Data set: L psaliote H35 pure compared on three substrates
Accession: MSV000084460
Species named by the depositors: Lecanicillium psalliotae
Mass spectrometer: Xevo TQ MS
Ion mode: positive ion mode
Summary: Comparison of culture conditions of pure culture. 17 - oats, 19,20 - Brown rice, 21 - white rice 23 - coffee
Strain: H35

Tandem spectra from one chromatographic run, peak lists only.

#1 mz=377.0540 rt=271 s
{340.237=3, 340.206=3, 339.888=3, 339.278=4, 339.200=3, 335.165=9, 310.098=5, 309.340=4, 309.111=17, 309.095=55, 306.849=3, 306.065=9, 305.061=100, 292.926=3, 288.864=5, 262.857=4, 219.857=5, 199.015=5, 193.052=6, 177.091=3, 157.051=43, 73.025=4}

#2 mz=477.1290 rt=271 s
{477.135=100, 438.163=3, 431.133=3, 430.768=2, 421.792=4, 406.119=2, 405.124=2, 405.104=4, 397.165=4, 395.880=3, 394.260=2, 394.111=2, 378.894=1, 363.447=2, 350.889=2, 350.870=2, 344.415=2, 333.859=1, 321.119=3, 306.063=3, 305.061=13, 287.888=2, 285.927=2, 267.061=3, 261.131=1, 257.099=2, 218.835=1, 157.048=4}

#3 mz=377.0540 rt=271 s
{340.250=4, 339.357=3, 335.165=8, 331.122=4, 310.097=10, 309.094=54, 306.065=22, 305.064=100, 276.870=3, 257.118=4, 193.047=14, 157.045=26, 155.987=8, 73.028=8}

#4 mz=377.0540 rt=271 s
{340.235=6, 339.073=4, 337.108=3, 336.172=4, 335.159=7, 321.060=5, 310.104=9, 309.096=70, 306.062=21, 305.065=100, 298.889=9, 296.961=3, 292.923=5, 290.094=4, 272.961=4, 267.966=9, 193.053=5, 157.046=31, 141.016=7, 73.027=6}

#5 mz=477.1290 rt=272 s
{477.135=100, 459.207=2, 438.211=2, 431.127=6, 413.982=2, 411.477=1, 405.132=3, 405.113=6, 397.836=2, 397.255=2, 397.162=2, 395.886=3, 353.128=1, 346.755=1, 335.662=1, 328.924=1, 328.816=1, 319.984=2, 315.790=1, 309.945=2, 306.067=2, 305.064=13, 303.829=1, 298.364=2, 288.023=2, 262.882=1, 257.104=2, 157.046=4}

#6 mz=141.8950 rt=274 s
{120.961=4, 120.022=9, 103.955=16, 102.013=100, 83.975=7, 62.929=7, 60.986=19}

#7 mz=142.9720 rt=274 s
{120.022=5, 105.954=9, 103.955=21, 103.090=5, 103.013=6, 102.013=100, 60.986=12}

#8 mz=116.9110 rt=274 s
{92.050=47, 91.055=44, 79.045=97, 77.045=70, 59.071=100}

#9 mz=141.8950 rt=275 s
{120.023=4, 103.955=14, 103.018=3, 102.013=100, 60.986=14}

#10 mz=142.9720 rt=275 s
{123.964=3, 120.024=17, 103.956=18, 102.013=100, 60.987=13}

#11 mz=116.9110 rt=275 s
{102.015=100, 91.052=77}

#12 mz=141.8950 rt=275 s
{120.022=3, 104.019=3, 103.955=12, 103.018=5, 102.013=100, 60.985=17}

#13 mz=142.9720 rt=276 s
{121.967=4, 120.022=6, 103.955=16, 103.015=4, 102.014=100, 60.986=13, 60.975=3}

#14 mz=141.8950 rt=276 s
{120.020=4, 103.956=18, 102.012=100, 60.985=18}

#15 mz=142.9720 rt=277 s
{120.027=7, 104.068=4, 103.956=23, 102.958=4, 102.013=100, 60.987=12}

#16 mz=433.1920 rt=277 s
{396.270=2, 394.294=4, 393.295=5, 391.172=2, 390.180=6, 389.183=28, 355.240=5, 353.229=8, 353.217=3, 351.209=11, 345.158=5, 327.146=2, 307.146=3, 261.140=3, 217.108=17, 199.094=3, 174.086=3, 173.080=25, 156.072=5, 155.070=100, 137.055=2, 127.077=7, 113.058=5, 111.044=9, 83.049=4}

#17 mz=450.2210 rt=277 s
{434.208=25, 433.205=100, 413.265=5, 410.263=2, 410.190=3, 393.961=3, 393.247=2, 390.182=3, 389.179=17, 384.756=2, 371.801=2, 369.809=4, 369.135=9, 369.089=2, 367.885=2, 366.998=3, 325.836=3, 315.860=2, 217.109=13, 173.082=7, 163.959=3, 156.069=3, 155.070=46, 83.049=4}

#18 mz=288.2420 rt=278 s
{271.131=8, 250.954=12, 250.019=7, 249.042=10, 248.942=6, 247.919=10, 246.935=32, 245.087=6, 231.907=6, 229.932=7, 229.907=7, 223.917=11, 222.959=13, 209.931=11, 208.919=43, 206.916=62, 205.916=33, 205.900=10, 204.950=64, 190.901=25, 189.912=7, 189.902=6, 188.905=100, 185.922=9, 161.919=16, 160.957=8, 133.924=22, 106.087=7}

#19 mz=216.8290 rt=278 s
{203.142=5, 201.048=6, 199.017=10, 178.011=21, 176.079=6, 173.086=8, 173.071=4, 171.008=4, 160.956=4, 159.995=5, 157.945=4, 156.966=4, 149.054=11, 142.014=7, 141.011=16, 137.986=54, 136.928=4, 135.992=5, 135.924=20, 133.928=90, 132.930=4, 128.951=10, 105.077=10, 96.961=100, 94.900=10, 92.905=12, 55.932=8, 54.939=4}

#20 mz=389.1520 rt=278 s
{346.158=7, 345.149=9, 266.891=3, 261.132=10, 259.905=3, 218.116=3, 217.107=28, 199.097=4, 174.091=2, 174.080=2, 173.082=39, 156.074=11, 155.070=100, 127.078=3, 111.042=13, 101.060=5, 83.049=2}

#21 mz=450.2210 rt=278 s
{434.220=7, 434.201=24, 433.205=100, 413.280=4, 412.201=4, 409.243=3, 409.073=4, 390.188=4, 389.180=8, 389.162=4, 383.314=3, 370.990=3, 370.204=3, 369.807=7, 368.990=11, 365.451=3, 348.292=9, 345.151=5, 335.701=3, 321.876=4, 311.864=3, 292.931=6, 259.065=5, 217.103=18, 189.967=3, 159.107=4, 155.071=34, 111.036=4}

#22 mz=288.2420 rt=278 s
{251.049=9, 250.957=13, 249.040=10, 248.918=6, 247.918=17, 246.928=24, 230.912=10, 229.930=7, 229.915=7, 223.918=9, 222.957=25, 208.918=31, 206.916=100, 205.908=70, 204.962=6, 204.949=46, 190.906=33, 188.905=78, 183.924=8, 180.874=6, 180.140=7, 164.928=11, 161.921=35, 160.962=22, 147.903=7, 144.918=9, 133.920=9, 106.083=6}

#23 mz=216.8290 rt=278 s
{201.083=3, 201.047=4, 178.011=16, 176.096=7, 176.016=3, 175.048=11, 161.074=5, 159.995=3, 159.019=9, 156.074=3, 147.107=2, 141.003=3, 137.987=47, 137.921=4, 135.932=7, 135.924=15, 133.926=47, 129.987=4, 128.952=8, 119.083=2, 105.010=3, 98.966=3, 98.959=3, 97.038=5, 96.961=100, 96.929=3, 92.903=28, 55.935=4}

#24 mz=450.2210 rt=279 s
{434.216=28, 433.199=100, 433.185=40, 433.126=17, 426.131=39, 413.266=93, 412.260=18, 412.239=37, 410.040=35, 371.799=33, 370.985=23, 369.126=27, 368.992=59, 366.922=29, 363.057=22, 355.208=30, 354.973=31, 311.309=15, 301.933=25, 301.138=44, 301.076=20, 290.855=15, 281.101=21, 259.083=30, 221.093=19, 217.107=40, 183.132=16, 155.072=82}

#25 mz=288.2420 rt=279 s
{251.047=14, 250.949=25, 249.046=9, 246.937=29, 229.929=9, 224.945=7, 223.925=13, 223.914=7, 222.959=26, 209.939=8, 209.887=15, 208.916=49, 206.924=35, 206.911=58, 205.919=21, 205.909=29, 204.950=54, 204.939=10, 200.901=9, 190.905=28, 188.906=100, 179.930=9, 167.858=7, 161.919=26, 160.961=7, 160.913=7, 144.915=8, 133.927=17}

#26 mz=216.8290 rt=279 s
{201.056=8, 201.044=4, 178.966=5, 178.007=9, 175.059=5, 175.050=5, 155.068=8, 149.019=7, 148.015=13, 141.006=19, 140.998=6, 137.987=47, 137.977=20, 135.990=6, 135.928=21, 135.918=7, 134.927=25, 133.927=55, 128.949=16, 126.094=9, 111.045=9, 111.036=15, 103.053=11, 96.960=100, 94.965=19, 94.899=5, 92.903=16, 55.934=5}

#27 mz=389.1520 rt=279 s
{345.156=14, 345.130=2, 292.917=5, 261.132=4, 218.110=3, 217.108=33, 173.079=31, 156.072=9, 155.199=2, 155.070=100, 127.076=5, 113.060=4, 111.043=9, 110.063=3, 101.057=3, 83.051=9}

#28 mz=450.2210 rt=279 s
{434.211=42, 433.204=100, 413.270=32, 412.270=9, 410.288=9, 406.204=13, 377.109=11, 371.762=22, 370.981=20, 369.133=17, 368.993=9, 367.878=11, 364.239=11, 363.233=11, 363.067=25, 349.029=9, 327.990=11, 326.794=9, 323.803=9, 322.832=9, 321.885=9, 307.923=13, 307.875=10, 284.830=10, 280.786=9, 193.045=11, 155.075=21, 155.063=17}

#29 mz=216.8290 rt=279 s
{203.136=7, 201.052=3, 184.199=4, 178.012=19, 178.003=7, 177.128=4, 162.979=4, 162.078=7, 155.068=7, 147.045=7, 141.008=10, 137.985=71, 135.989=10, 135.927=11, 134.987=4, 134.931=4, 134.923=4, 133.929=43, 133.101=6, 110.008=4, 102.966=5, 97.057=4, 97.027=6, 96.961=100, 96.898=5, 94.902=6, 92.905=7, 92.897=8}

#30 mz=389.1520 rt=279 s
{352.286=4, 351.128=6, 350.886=8, 349.181=3, 347.142=3, 346.162=8, 345.151=11, 328.971=3, 307.752=4, 306.845=4, 305.883=6, 291.836=6, 276.871=6, 274.932=3, 261.131=7, 260.834=5, 259.821=4, 218.111=3, 217.106=22, 216.837=4, 173.206=4, 173.080=27, 156.072=11, 155.070=100, 129.055=4, 113.058=6, 111.039=5, 101.059=3}

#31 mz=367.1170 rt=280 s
{364.024=30, 328.073=18, 327.136=22, 327.080=100, 325.233=31, 321.153=16, 285.897=18, 284.898=21, 276.975=17, 276.196=53, 274.888=19, 260.911=19, 251.075=62, 247.141=18, 244.811=16, 244.787=44, 240.979=19, 228.924=30, 183.969=22, 180.193=23, 177.171=25, 173.080=35, 172.054=18, 149.020=18, 94.002=21, 84.875=15}

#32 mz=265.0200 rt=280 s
{249.173=2, 249.133=3, 246.966=3, 228.238=2, 225.128=3, 223.978=3, 223.960=4, 223.909=2, 222.965=6, 222.956=15, 221.047=7, 220.991=2, 205.956=2, 205.908=2, 204.948=44, 194.053=16, 193.049=100, 161.916=3, 160.960=13, 155.023=6, 150.029=3, 149.021=36, 139.003=3, 135.041=3}

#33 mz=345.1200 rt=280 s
{303.986=10, 303.051=11, 289.185=9, 262.863=11, 262.853=9, 262.836=9, 260.982=11, 258.853=17, 252.865=11, 241.964=16, 240.881=12, 222.157=10, 219.858=13, 217.107=55, 217.005=9, 215.857=9, 214.923=13, 201.865=8, 175.880=9, 174.082=36, 173.872=16, 173.081=63, 172.862=88, 168.997=18, 155.067=100, 128.956=9, 128.871=24, 111.043=13}

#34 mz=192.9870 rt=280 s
{176.033=2, 159.026=2, 152.011=2, 151.995=2, 151.972=2, 151.100=4, 150.032=6, 150.022=13, 149.024=87, 131.948=2, 125.020=2, 121.031=16, 114.959=2, 114.947=3, 113.963=100, 112.964=4, 111.966=5, 110.983=14, 110.958=3, 96.966=4, 96.955=5, 93.033=5, 83.957=4, 82.939=2, 72.938=18, 71.941=4, 68.944=7}

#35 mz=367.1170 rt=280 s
{350.126=34, 349.198=26, 327.183=19, 327.134=20, 327.073=100, 321.984=34, 321.089=26, 319.952=32, 307.959=20, 307.010=28, 305.200=58, 303.190=46, 288.885=29, 285.795=23, 276.334=27, 275.982=38, 267.936=31, 267.140=19, 264.868=31, 263.879=22, 251.007=64, 248.967=25, 244.792=78, 226.878=22, 187.109=25, 149.027=34, 96.087=25, 57.068=19}

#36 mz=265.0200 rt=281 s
{228.234=7, 226.099=2, 222.963=10, 221.039=5, 218.981=3, 206.066=3, 205.960=3, 205.912=5, 204.951=44, 194.052=8, 193.049=100, 179.022=4, 160.961=12, 155.986=2, 150.027=3, 149.023=21}

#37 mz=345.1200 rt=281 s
{300.197=11, 273.842=12, 265.855=23, 262.957=13, 262.859=65, 259.072=18, 256.865=9, 253.044=9, 237.866=12, 233.887=20, 231.966=11, 219.856=39, 218.854=10, 217.964=9, 217.112=16, 215.056=10, 205.876=22, 190.869=15, 174.874=22, 172.861=100, 170.989=12, 165.037=18, 160.020=8, 158.851=14, 155.066=45, 143.861=21, 131.885=10, 111.046=21}

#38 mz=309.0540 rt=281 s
{291.037=11, 269.889=11, 267.942=9, 266.073=11, 265.070=100, 252.938=8, 241.882=13, 230.884=13, 230.868=8, 229.857=12, 228.863=18, 226.865=7, 225.874=10, 223.882=41, 193.051=86, 186.118=37, 185.111=36, 184.881=35, 179.887=7, 175.048=8, 170.978=27, 157.898=13, 156.892=11, 153.144=9, 149.022=46, 141.886=8, 140.869=17, 98.099=14}

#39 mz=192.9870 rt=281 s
{173.038=3, 155.028=11, 153.005=3, 152.003=2, 151.055=6, 150.027=9, 149.022=100, 121.154=3, 121.127=4, 121.029=9, 113.964=91, 111.988=2, 111.970=5, 111.935=3, 109.968=5, 107.963=3, 104.018=5, 93.033=4, 90.950=5, 86.954=2, 81.069=2, 72.935=23, 67.949=2, 65.039=7}

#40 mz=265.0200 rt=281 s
{246.227=2, 222.957=5, 221.047=4, 221.035=5, 205.909=5, 204.947=43, 197.044=2, 195.060=4, 194.052=9, 193.049=100, 183.869=3, 160.959=5, 149.021=23}

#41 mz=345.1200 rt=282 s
{307.110=18, 305.116=22, 305.093=44, 304.990=20, 285.800=34, 269.981=21, 268.992=32, 266.058=23, 265.859=20, 262.856=91, 261.898=30, 230.882=21, 226.074=19, 219.860=45, 219.850=28, 218.868=35, 217.852=30, 216.864=23, 195.891=19, 190.866=27, 184.856=19, 174.872=20, 172.865=54, 172.855=90, 170.867=29, 155.068=100, 147.881=22, 128.869=23}

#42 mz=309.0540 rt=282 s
{266.075=14, 265.070=75, 223.879=13, 194.064=7, 194.046=8, 193.049=100, 186.116=4, 185.114=4, 150.028=4, 149.022=50, 121.029=4, 98.098=4}

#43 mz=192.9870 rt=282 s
{150.028=9, 149.023=100, 139.045=3, 121.034=6, 121.027=11, 113.965=20, 112.967=2, 72.938=6}

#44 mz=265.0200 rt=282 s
{228.233=3, 225.191=3, 224.001=4, 223.918=2, 223.061=4, 223.040=2, 222.962=12, 205.913=2, 205.902=4, 204.949=26, 196.967=3, 194.052=22, 193.050=100, 184.931=3, 176.957=3, 161.922=3, 160.961=9, 151.923=2, 149.023=33}

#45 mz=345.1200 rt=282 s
{322.043=7, 307.141=9, 307.115=10, 299.164=11, 289.043=45, 287.851=12, 284.909=9, 265.868=13, 264.134=7, 263.849=7, 262.940=7, 262.870=21, 262.850=10, 245.055=10, 237.905=7, 224.024=11, 219.864=21, 218.866=7, 217.869=18, 217.107=9, 216.865=8, 214.157=12, 190.874=24, 176.958=7, 175.051=15, 174.877=14, 172.861=100, 166.106=7}

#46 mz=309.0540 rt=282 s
{266.079=10, 266.067=4, 265.070=81, 194.051=13, 193.049=100, 149.023=48}

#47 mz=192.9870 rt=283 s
{150.026=11, 149.023=100, 121.028=13, 113.963=15, 72.936=3}

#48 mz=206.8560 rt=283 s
{189.046=9, 187.052=9, 179.090=9, 178.081=10, 170.091=12, 167.928=28, 167.035=29, 166.959=100, 166.096=8, 166.008=9, 165.998=27, 164.978=30, 161.091=8, 150.943=12, 148.960=12, 146.967=16, 138.961=17, 128.946=24, 126.983=8, 126.971=10, 126.907=12, 120.960=13, 85.934=8, 84.960=60, 81.070=14, 79.052=21, 78.041=8, 53.937=22}

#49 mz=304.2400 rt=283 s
{283.154=21, 276.159=31, 265.083=29, 262.901=19, 259.071=45, 256.275=31, 256.260=43, 245.973=27, 243.064=14, 224.883=46, 223.866=49, 222.967=22, 222.869=17, 218.854=30, 217.859=19, 190.871=20, 187.924=17, 186.908=17, 173.876=20, 172.957=13, 172.861=31, 172.045=13, 170.194=13, 156.895=29, 122.080=100, 88.077=25, 74.061=30, 56.050=15}

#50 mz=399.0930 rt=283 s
{381.362=24, 361.209=30, 356.816=29, 354.052=26, 343.834=36, 319.819=25, 319.792=37, 318.901=23, 318.801=23, 309.092=88, 299.114=27, 297.828=27, 291.785=33, 289.792=85, 277.012=27, 271.889=24, 265.068=39, 258.870=32, 253.167=24, 235.032=32, 232.867=25, 219.988=41, 206.920=22, 198.952=40, 195.052=51, 194.051=65, 193.049=100, 157.096=38}

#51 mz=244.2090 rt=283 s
{228.925=10, 227.103=7, 225.063=6, 206.916=24, 206.907=10, 206.005=32, 205.956=13, 205.914=5, 205.902=9, 205.045=14, 204.951=9, 203.133=6, 202.939=7, 188.998=6, 188.927=6, 188.906=100, 182.912=5, 173.083=6, 171.132=20, 165.028=7, 162.952=9, 162.017=17, 161.012=6, 153.950=10, 144.917=17, 116.951=7, 102.085=6, 71.085=17}
